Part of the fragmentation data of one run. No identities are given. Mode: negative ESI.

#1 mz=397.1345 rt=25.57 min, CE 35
strong (>30%): 174.8967 221.1172 337.1715 379.3340
medium (5-30%): 113.0189 129.1252 156.9598 160.9661 261.1997 335.2421 361.0879
weak (<5%): 115.0323 138.9554 279.2465 321.1298 351.1152 353.2815

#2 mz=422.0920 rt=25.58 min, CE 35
strong (>30%): 335.1412
weak (<5%): 173.0484 260.0439

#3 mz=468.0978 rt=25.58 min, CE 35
strong (>30%): 305.1572 341.0671 421.1638 422.0032 424.1372 449.9867
medium (5-30%): 192.8831 263.2745 276.1549 327.1425 333.9373 344.7793 368.2952 381.4687 382.0919 395.7987 408.4479 423.2325

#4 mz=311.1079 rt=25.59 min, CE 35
strong (>30%): 145.9714 217.1713 243.0906 245.2149
medium (5-30%): 128.8888 145.0293 239.0891 275.1406
weak (<5%): 127.9830 181.1269 218.8851 249.0626 264.9882

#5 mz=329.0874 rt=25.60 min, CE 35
strong (>30%): 118.9734 149.0074 283.0560
medium (5-30%): 100.8982 104.9757 112.9659 130.9194 142.9870 161.0289 167.0752 227.1585 231.2553 236.2798 285.2390 309.1081 311.0302
weak (<5%): 179.1197 282.1812

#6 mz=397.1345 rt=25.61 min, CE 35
strong (>30%): 175.0397 221.1409 337.2183 379.2779
medium (5-30%): 112.9499 128.9516 157.0287 161.0430 261.0517 279.2328 291.1544 317.2050 335.1940 361.1568
weak (<5%): 116.9772 125.0134 158.9212 353.2143

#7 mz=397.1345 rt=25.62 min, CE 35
strong (>30%): 174.9021 221.1241 337.1479 379.2477
medium (5-30%): 112.9747 113.8575 128.8717 156.9819 161.0347 222.1823 236.1924 279.1994 317.3773 335.2667 336.3147 338.1970 361.2952 380.3175

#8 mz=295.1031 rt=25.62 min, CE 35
strong (>30%): 88.9708 100.9386 113.0387 118.9897 143.0195 249.1321
medium (5-30%): 86.9543 98.9708 124.9673 130.9529 133.0484 149.1004 160.9681 179.0788 181.0081 207.0942 251.1515 277.2123

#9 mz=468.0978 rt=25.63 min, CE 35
strong (>30%): 339.1899 422.1534 450.1206
medium (5-30%): 195.2329 215.9244 330.2290 341.2760 342.1667 378.1370 380.4707 382.0571 390.0508 392.0445 424.2906 425.2587 431.1907 432.1374 434.2666

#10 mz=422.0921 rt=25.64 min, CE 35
strong (>30%): 335.0945 336.1859
medium (5-30%): 260.0441
weak (<5%): 157.8772 173.0116 174.0048 211.1352 261.0663 308.2335

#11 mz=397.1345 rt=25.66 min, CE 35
strong (>30%): 174.9940 221.0014 337.2257 338.1764 379.2107 380.2690
medium (5-30%): 113.0470 128.9778 156.9911 159.0341 161.0428 176.0525 222.0640 235.7978 279.1396 335.1671 336.2762 361.2903

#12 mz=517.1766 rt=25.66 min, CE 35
strong (>30%): 471.2367
medium (5-30%): 176.7889 374.0565 403.3931 424.9500 473.1618 482.2440 500.2933
weak (<5%): 267.0933 277.0798 307.8101 323.3444 341.0325 358.3629 395.1745 402.4827 454.3491 498.8259

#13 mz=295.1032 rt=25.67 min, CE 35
strong (>30%): 88.8927 100.9106 112.9510 118.8905 142.9700 249.0693
medium (5-30%): 124.9800 131.0047 132.9339 149.1478 179.0548 180.9879
weak (<5%): 96.9958 170.9831 231.0208 251.0415 253.2596 258.9583

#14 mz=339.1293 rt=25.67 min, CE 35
strong (>30%): 207.0913
medium (5-30%): 161.0220
weak (<5%): 293.0258

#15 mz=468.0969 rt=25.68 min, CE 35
strong (>30%): 406.1306 422.2084 449.3741
medium (5-30%): 201.2566 283.3010 299.1546 326.2087 335.2450 339.2268 341.2685 360.3413 372.2813 373.9551 379.2466 381.1795 383.3298 420.2527 424.1922

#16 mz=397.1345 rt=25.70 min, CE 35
strong (>30%): 175.0128 221.0529 222.1690 337.2225 338.2352 379.2189 380.3177
medium (5-30%): 113.0391 114.0896 128.9534 157.0179 161.0217 176.0736 236.1585 317.2102 335.2438 351.9146 361.2960

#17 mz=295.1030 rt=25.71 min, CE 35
strong (>30%): 88.9290 100.8951 112.9338 118.9069 143.0367 180.9576 248.9533
medium (5-30%): 86.9156 128.0110 130.8604 132.9228 148.8971 160.8137 179.0410 251.2894 253.2216 265.9531 277.0933

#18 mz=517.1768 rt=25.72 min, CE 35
strong (>30%): 471.3005 473.2787 499.2477
medium (5-30%): 355.1604 356.2801 361.2924 364.9759 369.0627 425.3008 427.4095 439.1608 444.8799 452.1746 472.2845 485.3237
weak (<5%): 324.1821 420.9401 430.9916

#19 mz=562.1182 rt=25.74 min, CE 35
strong (>30%): 336.1053 378.2319
medium (5-30%): 207.1264 225.0673 305.1838
weak (<5%): 163.9400 407.9506 451.0761 544.1746

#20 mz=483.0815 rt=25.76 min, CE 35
strong (>30%): 369.2197 413.2633 439.1689
medium (5-30%): 197.1017 233.0216 284.1471 323.3303 325.1227 354.0699 359.1813 395.2286 397.3613 403.1764 414.2494 438.4640 447.1920 464.5322 465.2435

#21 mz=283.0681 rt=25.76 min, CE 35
strong (>30%): 150.9625
weak (<5%): 237.1020

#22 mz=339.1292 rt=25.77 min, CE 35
strong (>30%): 178.9081
medium (5-30%): 100.8941 112.9854 118.8577 125.0509 143.0148 161.0044 207.0187 208.1176 249.0323 295.1096 305.2324 323.2480
weak (<5%): 226.2863 265.1472 281.1866 297.0868 321.0866

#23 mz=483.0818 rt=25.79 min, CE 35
strong (>30%): 369.1895 413.2046 439.1669
medium (5-30%): 197.0645 232.9795 284.0539 325.2399 344.1764 351.2481 353.9763 359.1615 395.1674 403.1089 447.1590 465.0424
weak (<5%): 266.9679 323.1551 421.0609

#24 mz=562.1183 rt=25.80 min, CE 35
strong (>30%): 336.1962
medium (5-30%): 207.0809 305.0356 378.1517
weak (<5%): 225.0439 408.4769 451.2264 544.0754

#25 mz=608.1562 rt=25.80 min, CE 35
strong (>30%): 254.1261 272.1745 479.1817 590.2231
medium (5-30%): 179.0279 210.0342 335.1820 446.1121
weak (<5%): 416.1801 445.2800 477.4122 488.2401

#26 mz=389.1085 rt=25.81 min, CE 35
strong (>30%): 343.2660
medium (5-30%): 112.9932 118.8435 143.0919 179.1950 227.1467 309.2784 341.3134 342.3011 345.1456 370.2668 371.1883
weak (<5%): 127.8501 165.0746 266.1526 327.1865 343.9591 353.3570

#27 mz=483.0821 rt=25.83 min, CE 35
strong (>30%): 369.2861 413.2003 439.1310
medium (5-30%): 197.0781 233.0941 284.1819 323.2382 351.2294 354.0931 359.2735 395.2481 403.1411 421.0906 447.1398 465.2259
weak (<5%): 267.0767 344.3445 385.0889

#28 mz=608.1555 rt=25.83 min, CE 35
strong (>30%): 254.1397 272.0556 590.2127
medium (5-30%): 179.0963 210.1353 335.0746 446.2981 479.2382
weak (<5%): 434.3154 509.3610 515.1180 518.5073 547.4776 563.4632 589.5996

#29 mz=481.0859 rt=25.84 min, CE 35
strong (>30%): 369.3298 413.2838 437.1296
medium (5-30%): 197.0054 284.1706 325.2087 351.1362 352.2159 357.2474 359.2709 395.1622 397.2951 401.2302 403.2540 419.2051 463.2166
weak (<5%): 240.0968 323.3199

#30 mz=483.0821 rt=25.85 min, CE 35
strong (>30%): 369.2623 413.2173 439.1364
medium (5-30%): 197.0173 233.0822 267.0353 284.1478 354.1699 359.2045 370.2843 395.2373 403.2067 404.2812 414.1982 421.1574 440.2057 447.1403 465.1454

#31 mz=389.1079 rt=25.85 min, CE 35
strong (>30%): 343.2646
medium (5-30%): 112.9453 118.9083 142.9352 179.1397 227.0334 247.1172 303.2445 315.0742 329.3621 341.1827 342.3287 345.2155 371.2968
weak (<5%): 293.1984 299.0310 309.0532 310.2062

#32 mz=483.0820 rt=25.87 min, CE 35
strong (>30%): 369.2087 413.2152 439.1200
medium (5-30%): 197.1193 233.0879 267.0812 284.1067 354.1420 359.2715 370.3282 395.1478 403.1677 404.3003 414.3026 421.1808 440.1207 447.1895 465.1066

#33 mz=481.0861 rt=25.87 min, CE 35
strong (>30%): 369.2537 413.1863 437.1068
medium (5-30%): 197.0695 284.1214 325.2646 351.2178 352.1141 357.2642 359.2939 397.2491 401.2903 403.1356 419.1027 463.1649
weak (<5%): 264.9771 323.3029 326.1144

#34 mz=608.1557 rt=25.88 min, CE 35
strong (>30%): 254.1108 272.1922 590.3283
medium (5-30%): 179.0808 210.1707 335.1411 446.2354 479.2880
weak (<5%): 589.1859

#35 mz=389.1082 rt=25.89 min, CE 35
strong (>30%): 227.1180 343.2388
medium (5-30%): 113.0255 118.8932 131.1349 165.1671 298.7820 301.2251 326.2033 341.2354 344.8929 371.1048
weak (<5%): 153.1876 209.1687 213.0908 229.0692 283.8393 302.9777

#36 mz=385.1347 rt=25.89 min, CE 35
strong (>30%): 340.2309
medium (5-30%): 339.1181
weak (<5%): 295.9892 298.0760 368.3018

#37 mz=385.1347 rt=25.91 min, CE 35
strong (>30%): 339.1458

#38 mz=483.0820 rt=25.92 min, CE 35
strong (>30%): 369.2621 413.2360 439.1900
medium (5-30%): 197.0597 233.1442 267.1397 284.2316 354.1275 359.2297 370.3243 395.2865 403.2238 414.2342 421.2055 440.1778 447.1543 465.0927
weak (<5%): 323.3515

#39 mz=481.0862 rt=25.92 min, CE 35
strong (>30%): 369.2536 413.1930 437.1900
medium (5-30%): 197.0730 284.0746 323.2574 352.1549 357.1760 359.2616 395.2339 401.1635 403.1645 419.1077 463.0786
weak (<5%): 231.0948 325.1944 397.2289 445.0959

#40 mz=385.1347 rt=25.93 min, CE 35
strong (>30%): 340.2403

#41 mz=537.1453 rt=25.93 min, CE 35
strong (>30%): 329.2108 490.8857
medium (5-30%): 167.0185 408.0283 423.0001 451.1745 467.2590 493.1362 519.0735
weak (<5%): 238.9712 269.1526 308.2160 337.8569 369.9780 398.1707 448.9948 484.0673 501.0226

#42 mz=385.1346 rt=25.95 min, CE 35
strong (>30%): 339.1843

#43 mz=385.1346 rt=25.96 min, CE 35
strong (>30%): 340.1101

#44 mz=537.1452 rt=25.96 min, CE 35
strong (>30%): 329.1429 490.9555
medium (5-30%): 269.1504 430.7859 467.1838 493.2444 519.0039
weak (<5%): 166.9900 321.1403 364.0950 408.1815 449.3059 451.2942

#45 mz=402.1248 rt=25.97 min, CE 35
strong (>30%): 241.8710 356.0704 358.1970 383.2278 384.3565
medium (5-30%): 258.0161 267.9798 273.0585 287.2696 311.9153 321.2516 326.1590 330.1487 367.1876 371.3680 372.2647 388.0673

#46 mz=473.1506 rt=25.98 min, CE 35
strong (>30%): 317.1786 427.2405 455.2630
medium (5-30%): 133.0062 173.0829 218.2555 253.0807 267.1797 301.0748 305.9801 340.0575 376.1353 388.9236 397.1146 401.4007 413.1187 439.1550 453.9293

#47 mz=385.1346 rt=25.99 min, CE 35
strong (>30%): 339.1857

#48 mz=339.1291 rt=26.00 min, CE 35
strong (>30%): 207.0703
medium (5-30%): 161.0535

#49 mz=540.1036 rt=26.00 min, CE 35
strong (>30%): 452.2000 470.3559 504.3124 522.1453
medium (5-30%): 254.1607 323.1872 323.9916 341.2023 375.2383 383.2179 408.2824 411.1968 426.2306 439.2990 442.2300 460.1819 465.1854 486.1755

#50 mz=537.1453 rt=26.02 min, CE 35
strong (>30%): 329.1315 491.0806
medium (5-30%): 166.9435 408.0814 452.3738 493.2296 519.1632
weak (<5%): 255.3164 331.2937 405.1919 430.3125 449.1263 451.1064 467.0701 490.4628 502.2114 505.2499 520.2966

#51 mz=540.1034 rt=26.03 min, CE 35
strong (>30%): 375.1644 452.2408 470.2206 504.1800 522.2855
medium (5-30%): 197.1019 254.0994 323.1971 324.1230 341.1702 383.2675 395.0561 411.2714 426.3617 439.2874 465.2608 486.2601 521.6335

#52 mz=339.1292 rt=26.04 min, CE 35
strong (>30%): 207.0524
medium (5-30%): 160.9705
weak (<5%): 100.9766 113.0329 323.0374

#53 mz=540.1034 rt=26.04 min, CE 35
strong (>30%): 412.1879 453.1661 470.3517 471.2632 504.1810 505.2267 522.2805 523.1956
medium (5-30%): 254.1981 341.1845 342.1707 375.1844 376.0994 383.2460 384.3378 411.1461 452.2663 487.2734

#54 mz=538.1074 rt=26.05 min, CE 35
strong (>30%): 452.1671 470.2089 504.1819 520.2245
medium (5-30%): 179.1052 254.1314 323.1833 341.2540 373.2008 375.1627 383.2791 395.2802 409.1849 437.2892 463.2492 484.2804 486.1486 502.2122

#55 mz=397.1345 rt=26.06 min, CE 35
strong (>30%): 221.1702 379.2813
medium (5-30%): 112.9720 157.1057 161.0276 175.0408 279.1496 335.2654 337.2065 351.0478 361.3599
weak (<5%): 137.0589 158.9734 236.0736 253.2614 291.2186 307.1955 329.1203

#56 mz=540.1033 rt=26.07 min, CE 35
strong (>30%): 341.1645 375.2155 452.2069 470.2218 504.2713 522.2972
medium (5-30%): 254.0552 272.2278 323.1780 383.2090 395.1736 411.1971 426.2093 439.2525 460.2615 465.1652 486.1746 521.6747

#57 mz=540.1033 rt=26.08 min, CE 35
strong (>30%): 376.2330 453.2654 470.2169 471.2711 505.2747 522.2697 523.1863
medium (5-30%): 254.2890 324.1158 341.2322 342.2753 375.1666 384.1309 411.1357 412.2073 452.3904 487.2311 504.1760

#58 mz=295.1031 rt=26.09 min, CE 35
strong (>30%): 88.9827 101.0025 112.9910 118.9608 143.0410 179.0072
medium (5-30%): 97.0955 124.9651 131.0073 133.0929 148.9522 160.9720 248.9699
weak (<5%): 84.9872 106.9631 114.9116 181.0765 252.9816

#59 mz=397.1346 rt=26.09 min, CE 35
strong (>30%): 221.0574 337.2094 379.2169
medium (5-30%): 112.9355 129.0563 143.0135 156.9586 161.0515 174.9009 279.1294 335.2586 351.1134 378.2848
weak (<5%): 232.9267 261.1319 291.1883 318.9514 329.2932

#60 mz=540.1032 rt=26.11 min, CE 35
strong (>30%): 376.1403 453.2347 470.4258 471.2682 505.2484 522.3001 523.1850
medium (5-30%): 255.1675 324.1339 341.1511 342.2094 375.1650 384.1635 411.1777 412.2169 452.3033 487.2529 504.2322

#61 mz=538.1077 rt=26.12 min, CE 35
strong (>30%): 452.2977 470.1989 520.1877
medium (5-30%): 254.1221 322.1074 323.3023 341.2379 373.2446 375.2490 383.1309 408.2230 409.1744 426.1917 463.1701 484.3026 486.1675 502.2911 504.2404

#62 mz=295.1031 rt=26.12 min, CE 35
strong (>30%): 88.9053 100.9514 112.9938 118.9787 130.8340 142.9404 178.9393
medium (5-30%): 115.1228 124.9930 132.9987 148.9774 160.9196 171.0302 181.1392 249.0814
weak (<5%): 97.1301 251.1548 277.1146

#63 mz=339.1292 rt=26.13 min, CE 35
strong (>30%): 207.1073
medium (5-30%): 160.9374 323.0868
weak (<5%): 293.0722

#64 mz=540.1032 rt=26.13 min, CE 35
strong (>30%): 471.2572 472.2261 506.2429 523.0747 524.2270
medium (5-30%): 342.2352 343.2519 375.2155 377.2183 384.2233 385.2639 412.2116 413.1708 453.1905 454.3125 487.2236 488.1973 505.2303

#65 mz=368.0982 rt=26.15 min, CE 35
strong (>30%): 206.0100
medium (5-30%): 160.0257 162.0069

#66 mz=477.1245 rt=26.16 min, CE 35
strong (>30%): 217.0067 277.0738 319.1258 337.1081 395.1934 459.1484
medium (5-30%): 139.0169 156.9925 161.0383 171.1763 175.0496 200.9971 283.2468 287.1787 301.1747 415.2610 417.2397 441.0805

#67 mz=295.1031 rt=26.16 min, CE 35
strong (>30%): 88.9440 100.9741 112.9513 118.9517 143.0381 178.9498
medium (5-30%): 115.0478 125.0321 130.9587 133.0558 148.9118 160.9500 249.1533
weak (<5%): 87.0486 94.8817 96.9271 99.0086 156.9163

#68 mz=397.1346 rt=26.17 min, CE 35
strong (>30%): 175.0268 221.1019 236.0675 337.1732 379.2140 380.2237
medium (5-30%): 113.0274 113.9958 157.0437 161.0786 176.0938 192.0656 222.1814 279.3078 335.2554 336.1998 338.1890 362.3142

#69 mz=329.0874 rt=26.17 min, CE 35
strong (>30%): 123.0649 160.9672
medium (5-30%): 100.9059 112.9608 159.0193 166.9817 282.9937 285.1379
weak (<5%): 97.0040 121.9837 142.9527 165.0917 207.0473 240.9716

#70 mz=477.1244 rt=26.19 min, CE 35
strong (>30%): 277.1346 319.0999 337.1990 459.1653
medium (5-30%): 139.0347 156.9582 161.0252 174.9167 203.0182 217.0288 275.0749 283.2085 287.1328 301.1577 395.2542 417.2074 441.3669 445.2802

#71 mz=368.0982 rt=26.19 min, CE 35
strong (>30%): 206.0350
medium (5-30%): 160.0010 162.0239

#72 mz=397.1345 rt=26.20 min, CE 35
strong (>30%): 175.0869 221.1546 236.1353 337.2251 379.2042 380.2704
medium (5-30%): 113.0143 157.0858 161.0602 176.0343 222.1740 335.2014 338.2441 361.2598
weak (<5%): 129.0448 161.9984 192.1236 317.1443

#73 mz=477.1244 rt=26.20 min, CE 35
strong (>30%): 277.1416 319.1082 337.2162 459.1635
medium (5-30%): 139.0809 156.9695 161.0690 174.9257 201.1471 217.0677 259.0351 287.2099 301.1972 338.2227 417.1708 427.2792 445.2263
weak (<5%): 283.1794

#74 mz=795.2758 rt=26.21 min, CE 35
strong (>30%): 397.1917
medium (5-30%): 477.1817 732.8345
weak (<5%): 454.5455 585.1960 663.4979 729.9467 733.4910

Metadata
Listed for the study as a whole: Petroselinum crispum, blank sample
Acquired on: LTQ-FT (Thermo Fisher Scientific)
Sample: treatment: cultivation shelf grown, 34S labeled; tissue: root; cultivar: Paramount; organism: Petroselinum crispum
Dataset: LC-MS analysis of parsley
